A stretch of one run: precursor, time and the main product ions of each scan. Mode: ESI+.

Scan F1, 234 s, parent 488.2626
mass = { 238.078,180.036,152.043,108.016,166.057,215.145,239.079,243.139,86.103,126.025 };
rel = { 100.0,38.4,33.1,27.7,18.8,17.4,12.1,11.8,10.6,9.6 };

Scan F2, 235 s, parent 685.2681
mass = { 587.287,462.203,463.210,560.171,464.219,561.179,588.289,418.216,562.180,344.175 };
rel = { 100.0,88.6,86.8,52.0,48.7,47.3,35.8,22.5,19.3,18.4 };

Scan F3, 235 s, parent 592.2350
mass = { 209.136,333.224,476.247,351.235,334.227,458.238,477.250,210.139,126.027,227.147 };
rel = { 100.0,72.8,66.7,46.0,21.9,19.8,19.4,18.5,14.3,13.1 };

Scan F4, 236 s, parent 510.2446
mass = { 357.229,331.214,376.139,273.172,313.205,260.058,215.130,434.185,318.099,188.036 };
rel = { 100.0,51.4,37.7,34.1,33.6,31.2,26.5,24.4,22.8,21.6 };

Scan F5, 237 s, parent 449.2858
mass = { 157.138,185.133,86.102,166.091,265.158,72.087,158.141,185.169,120.085,186.135 };
rel = { 100.0,61.1,32.8,22.4,17.2,15.1,11.2,11.0,10.6,8.4 };

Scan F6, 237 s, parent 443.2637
mass = { 206.121,295.205,130.127,278.178,207.124,107.054,277.195,296.209,149.062,279.182 };
rel = { 100.0,37.5,23.6,20.7,13.0,11.4,9.3,6.8,3.2,3.1 };

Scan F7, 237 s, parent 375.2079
mass = { 303.181,304.185 };
rel = { 100.0,14.1 };

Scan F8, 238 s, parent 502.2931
mass = { 126.027,323.240,281.229,341.250,448.252,305.230,161.136,159.121,466.264,299.241 };
rel = { 100.0,90.1,49.5,45.2,41.4,34.1,34.0,29.2,26.6,23.7 };

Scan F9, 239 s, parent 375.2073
mass = { 303.181,375.202,304.184 };
rel = { 100.0,68.3,12.6 };

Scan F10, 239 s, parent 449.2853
mass = { 251.150,137.065,250.147,268.177,267.174,138.067,252.152,446.239,72.087,180.079 };
rel = { 100.0,80.3,70.3,61.6,46.9,40.7,15.1,13.0,10.6,10.5 };

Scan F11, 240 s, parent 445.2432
mass = { 250.148,267.174,137.064,251.151,179.075,268.177,72.087,138.068 };
rel = { 100.0,70.4,65.9,16.7,13.1,11.8,6.1,5.9 };

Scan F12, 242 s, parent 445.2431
mass = { 250.147,267.174,137.064,251.151,179.075,268.177,72.087,138.067,206.122 };
rel = { 100.0,74.1,72.8,17.8,15.2,12.1,7.2,6.2,3.0 };

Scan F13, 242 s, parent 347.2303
mass = { 273.171,345.191,159.121,145.106,329.213,311.203,161.137,274.174,147.122,157.105 };
rel = { 100.0,75.1,24.7,15.2,14.4,13.8,13.1,12.9,11.4,11.1 };

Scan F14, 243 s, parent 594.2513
mass = { 478.264,335.240,460.253,479.268,208.068,126.027,336.243,353.250,461.257,227.147 };
rel = { 100.0,86.2,65.6,29.7,27.9,23.6,22.9,22.7,20.0,16.9 };

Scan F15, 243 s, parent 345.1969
mass = { 273.171,274.174,228.052,159.123,145.105 };
rel = { 100.0,16.1,4.8,3.8,3.6 };

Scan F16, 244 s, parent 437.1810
mass = { 378.099,420.146,379.102,421.150,349.073,366.097,348.089,133.090,72.087,346.076 };
rel = { 100.0,37.6,24.0,9.1,8.0,7.5,4.7,4.4,3.8,3.7 };

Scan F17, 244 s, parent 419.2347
mass = { 347.207,348.210,240.166,167.072,289.170,349.210,208.076 };
rel = { 100.0,16.6,5.1,4.5,3.9,3.6,3.2 };

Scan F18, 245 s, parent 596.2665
mass = { 462.269,337.256,463.273,126.027,208.068,319.246,227.147,338.259,478.264,335.240 };
rel = { 100.0,47.5,29.5,17.9,14.4,13.8,13.4,12.6,10.7,9.4 };

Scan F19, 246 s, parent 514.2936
mass = { 126.027,208.067,462.270,353.248,335.240,337.257,478.264,159.121,199.151,147.120 };
rel = { 100.0,43.7,42.6,40.5,34.4,28.7,20.0,19.6,16.0,15.5 };

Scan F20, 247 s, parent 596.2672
mass = { 462.269,337.256,463.272,319.245,126.027,338.259,227.147,208.068,480.280,464.270 };
rel = { 100.0,47.2,30.4,14.1,14.1,12.9,11.6,11.0,8.3,7.8 };

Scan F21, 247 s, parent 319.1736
mass = { 148.080,166.091,194.085,134.064,176.076,135.072,149.084,195.087,124.080,167.095 };
rel = { 100.0,80.1,74.4,26.5,15.5,11.7,10.3,7.8,7.3,7.1 };

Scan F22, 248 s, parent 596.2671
mass = { 462.269,337.255,463.272,126.027,319.245,338.258,227.147,208.068,480.279,464.270 };
rel = { 100.0,45.5,30.1,15.1,14.0,12.6,11.2,10.4,7.2,7.2 };

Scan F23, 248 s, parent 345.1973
mass = { 273.171,274.174 };
rel = { 100.0,10.8 };

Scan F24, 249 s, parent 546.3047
mass = { 238.078,180.036,152.043,108.017,166.057,239.081,126.027,240.076,198.046 };
rel = { 100.0,28.5,16.9,16.0,14.6,10.4,5.7,4.6,3.8 };

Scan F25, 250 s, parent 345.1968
mass = { 273.171,274.173 };
rel = { 100.0,11.2 };

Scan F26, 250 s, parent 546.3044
mass = { 238.078,180.037,166.058,108.016,152.042,239.080,198.046,240.076,126.027,178.090 };
rel = { 100.0,28.5,16.6,14.6,14.1,10.6,4.4,4.4,4.3,4.3 };

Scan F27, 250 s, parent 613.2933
mass = { 462.269,463.272,337.255,480.280,498.289,464.270,536.236,481.283,338.258,319.245 };
rel = { 100.0,31.2,26.6,20.1,10.5,8.1,7.8,7.3,6.9,6.4 };

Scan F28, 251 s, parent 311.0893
mass = { 156.081,156.016,108.049,92.055,245.107,154.066,218.027,173.063,155.073,157.084 };
rel = { 100.0,40.7,36.7,21.4,11.5,11.1,8.2,7.6,7.4,6.1 };

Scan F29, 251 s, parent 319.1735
mass = { 148.080,194.085,166.091,134.065,176.075,149.084,136.081,135.072,106.070,195.090 };
rel = { 100.0,69.9,59.3,21.0,18.3,11.8,7.6,6.8,6.5,6.4 };

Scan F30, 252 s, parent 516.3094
mass = { 126.027,337.255,462.269,480.279,355.265,463.272,319.245,208.067,159.122,161.137 };
rel = { 100.0,76.5,76.3,30.4,29.0,24.7,24.4,23.5,23.3,22.7 };

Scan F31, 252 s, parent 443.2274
mass = { 177.059,145.033,267.174,178.061,250.147,137.062,268.179,126.027,149.063,146.037 };
rel = { 100.0,39.3,17.9,13.8,10.7,6.2,4.8,4.6,4.5,4.0 };

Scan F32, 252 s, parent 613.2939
mass = { 462.269,463.274,337.255,480.280,498.288,467.239,319.246,464.269,338.261,481.286 };
rel = { 100.0,31.2,31.1,23.8,12.3,8.9,8.7,7.9,6.8,6.8 };

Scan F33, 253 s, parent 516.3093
mass = { 126.027,337.256,462.269,161.137,355.265,480.280,319.245,159.121,463.273,338.259 };
rel = { 100.0,66.2,63.6,25.8,25.3,24.5,23.1,22.3,21.0,20.2 };

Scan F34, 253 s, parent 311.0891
mass = { 156.081,156.016,108.049,92.055,154.066,245.107,218.027,155.074,173.062,157.083 };
rel = { 100.0,39.6,37.8,26.2,11.6,10.3,9.2,7.8,6.7,5.4 };

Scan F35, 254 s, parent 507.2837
mass = { 382.262,221.157,126.027,383.265,203.147,381.277,144.107,185.137,175.152,85.034 };
rel = { 100.0,47.3,39.8,27.2,23.5,15.9,15.2,14.4,13.7,10.3 };

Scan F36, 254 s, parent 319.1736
mass = { 150.095,136.080,108.086,168.106,148.080,194.085,178.091,151.080,126.096,166.091 };
rel = { 100.0,87.7,76.9,68.1,62.1,42.5,37.2,33.8,33.5,33.0 };

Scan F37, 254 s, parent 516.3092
mass = { 126.027,337.255,462.269,161.137,159.121,319.245,480.280,355.266,208.067,463.272 };
rel = { 100.0,68.5,60.4,25.1,24.3,24.3,24.2,24.1,21.2,20.2 };

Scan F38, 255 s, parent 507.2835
mass = { 382.262,221.157,126.027,383.265,203.147,381.277,175.153,185.137,144.107,85.034 };
rel = { 100.0,49.9,46.7,24.2,22.6,18.5,17.5,16.1,14.7,13.9 };

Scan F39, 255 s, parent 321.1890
mass = { 150.096,108.085,151.079,136.080,148.080,168.106,178.090,126.097,194.085,166.090 };
rel = { 100.0,89.7,83.9,78.6,72.2,72.1,43.1,40.3,37.7,29.0 };

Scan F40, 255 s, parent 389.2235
mass = { 317.196,318.199,331.215,211.153,133.104,319.203,202.036 };
rel = { 100.0,16.4,7.8,3.4,3.2,3.2,3.1 };

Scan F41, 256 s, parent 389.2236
mass = { 317.197,318.200,331.215,145.105,147.121,119.091,353.252,159.119,371.258,105.075 };
rel = { 100.0,14.6,14.1,7.7,7.5,6.6,6.2,5.5,4.7,3.8 };

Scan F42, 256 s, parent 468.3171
mass = { 156.081,180.106,110.076,344.176,422.305,448.345,345.182,466.292,342.161,157.084 };
rel = { 100.0,68.1,52.8,21.0,17.9,15.7,15.4,13.1,10.5,10.3 };

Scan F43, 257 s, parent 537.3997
mass = { 148.008,501.371,147.117,519.378,535.276,403.231,129.106,502.263,84.086,502.375 };
rel = { 100.0,43.7,41.6,36.0,35.1,32.3,30.5,26.5,19.3,17.5 };

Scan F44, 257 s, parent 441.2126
mass = { 177.059,145.033,265.156,149.062,416.144,439.262,93.077,133.107,107.053,349.218 };
rel = { 100.0,29.3,12.3,10.3,9.6,9.1,8.8,8.8,8.7,8.7 };

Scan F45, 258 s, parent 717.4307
mass = { 229.159,213.164,185.169,277.121,489.273,360.231,120.085,230.161,461.279,132.107 };
rel = { 100.0,47.1,29.2,20.3,20.2,19.7,17.5,11.2,8.4,7.5 };

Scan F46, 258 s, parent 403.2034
mass = { 331.176,332.180,345.192,273.168,209.105,145.104,120.087,157.106,273.135 };
rel = { 100.0,20.2,13.4,7.6,5.6,3.8,3.7,3.3,3.3 };

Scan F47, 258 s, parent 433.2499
mass = { 361.222,362.226 };
rel = { 100.0,23.5 };

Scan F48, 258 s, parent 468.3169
mass = { 156.081,110.076,180.106,157.084,422.302,344.176,303.174,466.293,244.166,342.160 };
rel = { 100.0,44.3,17.6,10.0,6.9,6.6,5.7,5.2,4.5,4.3 };

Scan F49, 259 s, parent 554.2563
mass = { 536.237,551.306,537.239,479.281,552.309,518.224,462.269,480.289,337.256,126.026 };
rel = { 100.0,54.3,25.7,23.0,18.0,14.7,10.7,10.7,7.7,7.4 };

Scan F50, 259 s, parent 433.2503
mass = { 361.223,362.227,363.231 };
rel = { 100.0,19.5,3.9 };

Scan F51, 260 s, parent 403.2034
mass = { 331.176,332.178,273.172,345.190,120.085,209.107,273.139,159.121,371.118,333.178 };
rel = { 100.0,18.7,8.3,8.1,7.5,5.9,4.1,3.9,3.7,3.3 };

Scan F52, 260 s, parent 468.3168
mass = { 156.081,110.076,180.106,422.306,157.084,157.137,111.080,466.290,181.109,423.305 };
rel = { 100.0,47.0,44.9,18.1,10.8,7.7,6.4,5.8,5.5,5.3 };

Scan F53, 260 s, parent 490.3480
mass = { 293.215,85.034,275.204,144.107,265.218,294.218,247.210,185.168,86.102,276.207 };
rel = { 100.0,49.8,48.0,32.7,31.6,22.5,18.5,18.0,16.3,16.1 };

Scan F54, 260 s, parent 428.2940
mass = { 384.277,131.075,149.136,361.220,385.279,223.174,85.033,205.161,103.081,147.121 };
rel = { 100.0,52.8,40.9,40.1,25.3,24.9,21.9,18.8,17.2,16.7 };

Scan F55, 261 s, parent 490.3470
mass = { 293.214,85.034,120.085,185.169,275.204,265.220,86.102,213.165,294.215,279.172 };
rel = { 100.0,77.6,53.2,52.8,46.8,40.4,39.9,33.8,28.5,27.0 };

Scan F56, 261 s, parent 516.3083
mass = { 126.027,335.240,337.256,462.269,460.253,353.250,478.264,208.068,227.148,159.121 };
rel = { 100.0,90.4,47.6,46.3,41.9,36.1,34.7,29.5,28.6,27.5 };

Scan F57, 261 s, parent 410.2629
mass = { 123.048,249.152,85.034,221.158,144.105,351.180,149.064,163.079,161.136,267.165 };
rel = { 100.0,76.5,58.9,29.0,22.4,15.5,14.6,12.8,12.2,10.9 };

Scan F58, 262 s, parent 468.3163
mass = { 156.081,110.076,180.106,422.303,157.084,347.164,466.299,111.080,303.174,423.299 };
rel = { 100.0,59.0,37.2,13.1,11.1,7.5,7.5,4.9,4.7,3.7 };

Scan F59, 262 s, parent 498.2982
mass = { 184.078,126.027,462.270,337.255,335.241,159.122,319.247,185.081,86.102,227.146 };
rel = { 100.0,18.4,11.6,10.2,5.9,5.6,5.5,5.4,5.1,4.9 };

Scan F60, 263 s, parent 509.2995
mass = { 384.277,126.027,259.194,385.281,85.034,330.176,297.209,383.293,144.107,348.188 };
rel = { 100.0,43.0,28.3,25.7,22.2,16.5,15.6,14.2,12.1,9.6 };

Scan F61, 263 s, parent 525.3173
mass = { 233.169,120.086,261.163,265.159,86.102,234.172,166.091,185.169,262.169,72.087 };
rel = { 100.0,69.3,44.9,26.0,24.4,18.7,15.6,7.7,6.3,5.9 };

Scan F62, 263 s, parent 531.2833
mass = { 148.009,406.262,472.201,347.187,126.027,144.106,370.170,262.182,335.241,478.263 };
rel = { 100.0,44.6,36.8,24.2,23.9,18.7,15.6,13.5,13.4,13.1 };

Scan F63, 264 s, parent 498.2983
mass = { 184.078,126.027,462.270,337.257,125.005,213.167,208.069,185.082,86.102,159.122 };
rel = { 100.0,15.7,10.5,8.7,8.2,7.0,5.4,5.1,5.0,4.6 };

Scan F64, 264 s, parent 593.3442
mass = { 343.168,344.175,468.251,345.178,469.257,591.319,466.236,467.242,470.262 };
rel = { 100.0,83.9,18.4,17.4,15.5,14.9,5.5,5.2,4.3 };

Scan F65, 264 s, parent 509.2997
mass = { 384.276,126.026,85.034,385.281,259.194,297.210,330.176,383.293,144.106,177.168 };
rel = { 100.0,50.6,34.5,31.9,31.0,18.4,18.4,17.9,13.2,12.1 };

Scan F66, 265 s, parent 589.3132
mass = { 343.168,344.174,468.251,466.236,467.243,469.259,345.177 };
rel = { 100.0,44.8,9.4,6.7,6.6,5.5,3.2 };

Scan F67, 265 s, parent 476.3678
mass = { 405.248,406.253,85.035,126.027,279.234,180.106,144.107,147.120,351.186,161.138 };
rel = { 100.0,15.1,8.6,6.9,6.4,4.1,3.6,3.6,3.3,3.2 };

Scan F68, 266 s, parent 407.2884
mass = { 353.250,159.121,179.111,133.106,371.259,157.105,332.215,147.119,145.105,253.198 };
rel = { 100.0,78.2,56.8,43.1,42.0,37.7,36.5,34.6,32.3,32.3 };

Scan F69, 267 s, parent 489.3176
mass = { 233.169,120.086,261.163,86.102,116.075,234.171,229.158,262.166,419.227,121.089 };
rel = { 100.0,46.8,38.6,26.6,24.9,17.9,16.8,9.8,7.4,5.1 };

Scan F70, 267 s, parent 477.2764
mass = { 405.249,462.266,301.159,406.254,126.027,329.155,161.137,337.256,208.067,185.137 };
rel = { 100.0,27.2,26.9,22.1,21.2,20.8,18.6,15.0,12.3,12.1 };

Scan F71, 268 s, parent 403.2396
mass = { 331.212,332.215 };
rel = { 100.0,16.0 };

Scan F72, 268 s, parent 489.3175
mass = { 233.168,120.086,261.163,86.102,116.075,419.227,234.170,229.161,262.167,147.122 };
rel = { 100.0,58.3,39.6,36.8,31.2,24.0,19.7,13.7,10.9,5.2 };

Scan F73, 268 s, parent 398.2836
mass = { 131.075,331.214,103.081,132.080,145.107,119.091,133.106,175.135,107.090,379.303 };
rel = { 100.0,35.4,19.4,6.8,5.8,5.0,4.3,3.9,3.9,3.7 };

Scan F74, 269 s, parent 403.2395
mass = { 331.212,332.215 };
rel = { 100.0,16.5 };

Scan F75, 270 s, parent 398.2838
mass = { 131.075,331.212,103.080,132.078,175.138,189.118,117.097,85.071 };
rel = { 100.0,42.1,25.1,5.8,5.2,4.4,4.4,3.3 };

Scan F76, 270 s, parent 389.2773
mass = { 353.250,371.261,157.105,354.254,197.136,159.121,335.239,211.152,145.105,225.167 };
rel = { 100.0,42.4,23.1,22.9,21.9,21.0,21.0,19.9,18.1,16.5 };

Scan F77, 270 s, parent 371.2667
mass = { 353.251,157.106,145.105,159.121,354.253,211.152,197.136,147.121,171.120,143.090 };
rel = { 100.0,31.0,29.2,26.9,23.7,23.2,22.8,16.7,16.6,15.7 };

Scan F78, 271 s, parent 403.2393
mass = { 331.212,332.215 };
rel = { 100.0,17.0 };

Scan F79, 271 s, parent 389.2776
mass = { 353.250,371.260,159.122,354.254,335.239,157.105,197.137,211.153,225.167,145.106 };
rel = { 100.0,43.3,24.7,24.6,21.6,21.2,21.1,21.0,20.4,19.3 };

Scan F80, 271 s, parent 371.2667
mass = { 353.251,159.121,157.106,145.106,211.151,95.091,197.136,147.121,131.090,119.090 };
rel = { 100.0,30.8,30.6,27.6,25.0,23.5,23.5,22.5,20.2,18.9 };

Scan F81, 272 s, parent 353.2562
mass = { 353.251,157.105,145.106,211.152,185.136,252.190,105.075,131.090,159.121,143.090 };
rel = { 100.0,81.9,43.9,37.8,36.9,32.6,32.0,30.5,29.6,24.9 };

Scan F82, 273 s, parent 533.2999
mass = { 408.277,126.027,247.173,409.279,407.293,144.106,85.034,372.186,229.162,211.152 };
rel = { 100.0,43.3,33.4,30.6,20.4,16.8,16.0,13.8,11.1,8.9 };

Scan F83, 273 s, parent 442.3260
mass = { 353.250,371.262,137.064,354.251,159.121,372.263,323.099,250.147,245.156,145.105 };
rel = { 100.0,43.2,35.7,23.8,17.8,17.7,17.1,11.9,11.1,10.9 };

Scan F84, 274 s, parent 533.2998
mass = { 408.277,126.027,247.173,409.280,407.293,144.106,85.034,229.162,372.187,211.152 };
rel = { 100.0,53.5,37.9,30.0,21.6,21.3,21.2,12.9,12.0,11.3 };

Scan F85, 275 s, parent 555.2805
mass = { 148.008,496.197,371.181,286.179,394.169,552.228,144.107,426.195,497.203,190.128 };
rel = { 100.0,31.3,26.9,26.0,23.5,20.6,13.5,12.4,12.3,11.4 };

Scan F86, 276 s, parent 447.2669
mass = { 375.238,376.242,445.257,159.120,253.197,377.245 };
rel = { 100.0,19.0,7.6,4.2,3.6,3.1 };

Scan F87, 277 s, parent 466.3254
mass = { 337.256,412.291,345.149,394.313,159.121,161.137,319.245,338.258,355.266,225.165 };
rel = { 100.0,84.7,81.4,59.5,54.2,53.6,48.2,48.0,46.5,37.7 };

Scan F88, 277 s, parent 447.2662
mass = { 375.238,376.242,445.257,253.196,147.121,145.107,271.211,159.121,199.152 };
rel = { 100.0,20.2,5.6,4.5,4.3,4.2,4.1,3.8,3.2 };

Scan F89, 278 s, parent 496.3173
mass = { 126.026,209.137,462.269,337.255,414.304,227.146,208.069,335.241,353.250,333.223 };
rel = { 100.0,98.2,75.5,74.2,73.9,68.1,56.6,52.1,41.1,33.8 };

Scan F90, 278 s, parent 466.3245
mass = { 225.163,181.138,126.027,253.157,159.122,161.136,201.167,279.174,345.148,209.134 };
rel = { 100.0,55.0,36.3,31.1,30.1,27.7,27.6,27.5,25.8,25.4 };

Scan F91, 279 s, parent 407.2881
mass = { 353.250,211.152,371.261,335.241,270.201,145.105,354.255,171.121,369.246,253.199 };
rel = { 100.0,49.6,42.3,34.4,32.8,30.2,26.9,21.0,20.4,20.0 };

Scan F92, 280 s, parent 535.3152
mass = { 410.293,126.027,249.188,411.296,409.308,144.107,85.034,121.106,231.178,137.101 };
rel = { 100.0,40.2,36.8,27.8,16.3,15.7,12.9,10.1,9.5,9.5 };

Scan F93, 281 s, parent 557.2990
mass = { 554.247,148.008,555.250,432.278,498.215,373.202,126.026,144.107,536.236,192.107 };
rel = { 100.0,65.0,42.8,37.8,18.9,18.6,16.6,15.5,11.9,11.9 };

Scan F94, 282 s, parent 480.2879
mass = { 359.163,126.027,331.167,464.283,201.168,208.067,339.272,147.121,337.257,462.270 };
rel = { 100.0,49.3,34.6,28.2,25.6,23.5,20.1,18.7,17.7,17.6 };

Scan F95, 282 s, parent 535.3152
mass = { 535.307,410.292,126.027,249.188,411.296,144.106,85.034,409.308,463.289,121.106 };
rel = { 100.0,62.6,31.9,27.1,18.2,12.5,11.4,11.0,10.5,8.8 };

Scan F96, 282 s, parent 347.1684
mass = { 241.102,283.111,255.116,180.105,174.095,231.116,136.080,162.095,190.090,161.136 };
rel = { 100.0,81.4,52.9,37.2,37.0,31.2,27.8,27.2,26.4,23.5 };

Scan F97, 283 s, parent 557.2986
mass = { 557.291,554.249,148.009,192.105,432.276,555.251,498.217,144.107,126.026,373.204 };
rel = { 100.0,70.4,48.7,37.6,31.6,31.4,21.4,16.9,16.8,14.6 };

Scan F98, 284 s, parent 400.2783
mass = { 400.273,85.034,221.158,203.147,175.153,185.136,119.091,137.102,144.107,331.214 };
rel = { 100.0,77.2,62.2,36.7,28.8,27.6,24.3,20.7,19.3,18.4 };

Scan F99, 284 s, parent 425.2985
mass = { 227.184,353.250,371.260,159.121,145.105,372.262,185.137,228.186,157.105,354.253 };
rel = { 100.0,87.4,79.3,34.0,24.5,22.7,22.6,21.2,19.2,17.7 };

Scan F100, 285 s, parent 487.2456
mass = { 371.261,353.250,372.264,359.162,335.239,354.252,180.106,331.167,194.085,152.075 };
rel = { 100.0,41.9,28.9,16.6,11.3,10.2,9.4,9.2,8.6,7.6 };

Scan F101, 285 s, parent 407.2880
mass = { 353.251,371.259,369.244,351.233,159.121,197.137,213.168,157.107,335.241,145.105 };
rel = { 100.0,63.4,58.3,40.6,36.8,33.9,32.8,32.0,31.5,27.1 };

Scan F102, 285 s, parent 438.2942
mass = { 123.049,277.183,85.034,249.190,379.216,278.186,145.106,137.064,179.037,163.081 };
rel = { 100.0,64.0,47.3,23.2,17.6,15.5,14.0,13.5,12.1,10.7 };

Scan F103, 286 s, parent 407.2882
mass = { 353.250,145.105,369.246,253.200,371.261,147.120,351.234,157.106,199.152,211.151 };
rel = { 100.0,46.5,44.6,37.3,34.7,32.1,31.0,29.9,28.6,25.6 };

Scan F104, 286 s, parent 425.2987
mass = { 353.251,371.261,137.064,255.214,253.199,369.244,161.137,145.106,354.251,159.122 };
rel = { 100.0,86.0,79.2,58.7,50.4,43.6,40.0,38.4,34.9,31.8 };

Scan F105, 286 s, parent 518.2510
mass = { 438.287,277.183,439.290,462.269,337.254,123.048,126.027,379.215,463.269,85.035 };
rel = { 100.0,46.6,33.6,32.7,25.8,21.5,17.6,13.9,13.7,13.6 };

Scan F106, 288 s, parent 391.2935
mass = { 355.265,147.122,159.121,145.106,371.260,353.249,161.137,199.152,356.268,309.259 };
rel = { 100.0,41.9,32.2,31.7,29.3,29.1,26.3,23.0,22.5,20.6 };

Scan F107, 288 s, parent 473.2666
mass = { 357.281,358.286,339.271,355.266,159.121,157.107,133.106,145.108,123.122,109.106 };
rel = { 100.0,32.2,19.0,10.3,7.1,5.7,5.6,5.3,4.5,4.5 };

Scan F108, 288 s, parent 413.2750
mass = { 397.312,379.302,145.106,398.315,285.223,109.106,173.135,253.200,159.123,271.208 };
rel = { 100.0,36.2,27.7,21.4,19.7,19.3,19.0,18.4,17.3,15.7 };

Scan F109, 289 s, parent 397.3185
mass = { 379.302,159.122,133.107,145.105,271.209,253.198,157.104,109.105,147.123,285.226 };
rel = { 100.0,70.3,38.0,36.0,35.7,35.2,35.1,32.7,32.5,30.4 };

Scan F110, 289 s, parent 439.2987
mass = { 131.075,277.183,123.049,85.034,249.187,419.243,103.080,379.213,278.185,144.106 };
rel = { 100.0,59.9,46.2,30.7,18.2,14.1,13.3,12.6,10.2,9.4 };

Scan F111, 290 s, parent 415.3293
mass = { 397.313,379.302,398.317,159.122,145.106,109.107,253.199,271.209,285.224,173.137 };
rel = { 100.0,32.2,29.1,22.1,18.9,16.5,13.6,11.9,11.9,11.4 };

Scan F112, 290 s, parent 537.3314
mass = { 412.309,126.027,413.312,85.034,287.225,411.325,358.208,144.107,325.240,376.217 };
rel = { 100.0,45.3,26.8,26.4,26.3,17.2,13.9,13.7,12.3,9.2 };

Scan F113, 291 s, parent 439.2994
mass = { 131.075,277.182,123.049,85.034,103.081,379.213,249.189,144.106,163.080,278.186 };
rel = { 100.0,78.4,76.8,43.7,20.4,18.5,16.7,13.7,11.3,10.9 };

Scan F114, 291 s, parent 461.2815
mass = { 389.253,390.257 };
rel = { 100.0,22.5 };

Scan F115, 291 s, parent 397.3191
mass = { 379.301,159.122,109.106,271.208,253.198,145.105,147.122,157.105,285.225,380.307 };
rel = { 100.0,63.1,52.9,48.5,46.8,45.6,28.8,27.1,26.7,26.3 };

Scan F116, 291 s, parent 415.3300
mass = { 397.312,379.304,398.316,145.106,285.223,159.121,253.198,109.106,271.209,173.136 };
rel = { 100.0,46.0,28.8,24.7,21.3,21.3,20.0,18.9,14.7,13.8 };

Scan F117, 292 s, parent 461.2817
mass = { 389.254,390.257,391.259 };
rel = { 100.0,22.3,3.2 };

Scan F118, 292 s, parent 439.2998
mass = { 131.075,103.081,123.049,277.183,85.035,132.078,137.065,151.079,353.248,249.190 };
rel = { 100.0,25.6,17.3,12.9,9.5,8.6,7.9,6.5,4.4,3.9 };

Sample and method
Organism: Mus musculus
MS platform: impact
Study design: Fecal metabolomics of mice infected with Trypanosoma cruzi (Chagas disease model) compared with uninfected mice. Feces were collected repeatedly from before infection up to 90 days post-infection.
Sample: method: LC-MS C18 positive ESI, maXis Impact; treatment: Trypanosoma cruzi infection (CL+Luc); health: Chagas disease (infected); latitude and longitude as deposited: 32.84 N, 117.26 W; material: feces; infection phase: post; extract: 50% methanol; time: day 21 post-infection
MassIVE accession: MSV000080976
